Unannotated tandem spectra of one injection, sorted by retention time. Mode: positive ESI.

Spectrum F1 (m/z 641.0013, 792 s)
strong (>30%): 602.028
medium (5-30%): 602.112 640.996 561.807 494.754 329.010 570.384 229.933 395.012 259.961

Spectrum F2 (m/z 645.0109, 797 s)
strong (>30%): 602.035 560.702 603.031 462.884 512.835 330.030 538.987 642.337 380.228

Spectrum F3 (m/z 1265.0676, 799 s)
strong (>30%): 644.003
medium (5-30%): 645.021 626.350 644.078 643.914 589.659 512.719 864.799 820.465 438.823

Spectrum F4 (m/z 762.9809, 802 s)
strong (>30%): 677.962 721.955 695.987 602.034
medium (5-30%): 678.966 140.070 722.962 740.992 739.961 393.969

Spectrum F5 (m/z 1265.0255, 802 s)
strong (>30%): 644.029
medium (5-30%): 619.254 531.792 958.506 623.090 622.047 659.814 450.758 645.009 812.612

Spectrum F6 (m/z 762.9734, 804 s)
strong (>30%): 677.960 721.960 602.016
medium (5-30%): 540.018 695.988 722.979 140.066 678.964 697.967 693.973

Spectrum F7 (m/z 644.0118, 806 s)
strong (>30%): 644.016 602.005
medium (5-30%): 582.026 455.821 601.933 518.011 372.925 396.968 469.147 251.961

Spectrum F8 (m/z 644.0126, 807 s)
strong (>30%): 644.013 602.021
medium (5-30%): 387.105 522.038 272.036 329.972 603.012 622.081 641.951 602.088

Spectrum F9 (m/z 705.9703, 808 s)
strong (>30%): 644.006 705.966
medium (5-30%): 644.091 644.996 645.108 646.091 686.978 643.916 623.919 622.049

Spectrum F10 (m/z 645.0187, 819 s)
strong (>30%): 435.801 641.498 601.991 356.827 585.702 599.917 593.870 502.768 603.047 483.509

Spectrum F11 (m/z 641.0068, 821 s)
strong (>30%): 602.020
medium (5-30%): 603.042 604.020 602.966 581.998 602.109 296.178 270.981 247.895 524.001

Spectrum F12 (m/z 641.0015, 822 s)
strong (>30%): 602.019
medium (5-30%): 603.016 637.984 225.993 521.909 640.999 331.944 601.962 290.915 414.967

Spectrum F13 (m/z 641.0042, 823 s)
strong (>30%): 602.014 640.996
medium (5-30%): 435.973 442.927 518.014 381.949 603.025 474.256 602.172 617.972

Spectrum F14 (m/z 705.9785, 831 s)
strong (>30%): 644.001 602.019 622.006
medium (5-30%): 645.004 602.066 538.002 686.037 658.843 645.987 639.906

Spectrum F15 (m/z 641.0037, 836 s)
strong (>30%): 602.022 603.030
medium (5-30%): 582.026 601.946 105.991 255.899 347.891 477.985 520.998 619.958

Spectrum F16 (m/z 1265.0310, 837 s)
strong (>30%): 644.016 644.999
medium (5-30%): 620.812 1108.903 516.951 438.683 857.334 622.313 152.075 584.718

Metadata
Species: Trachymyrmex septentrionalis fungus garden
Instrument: maXis
Preparation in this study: Fungus garden extracted with DCM:MeOH 2:1; UPLC on Kinetex 1.7 um C18 column (50x2.1 mm) with maXis Q-TOF (Bruker) ESI MS/MS.
Extract: DCM:MeOH 2:1
Method: C18 UHPLC, maXis Q-TOF ESI
Material: fungus garden
Title: 20180213 NSF FGA metadata MassIVE
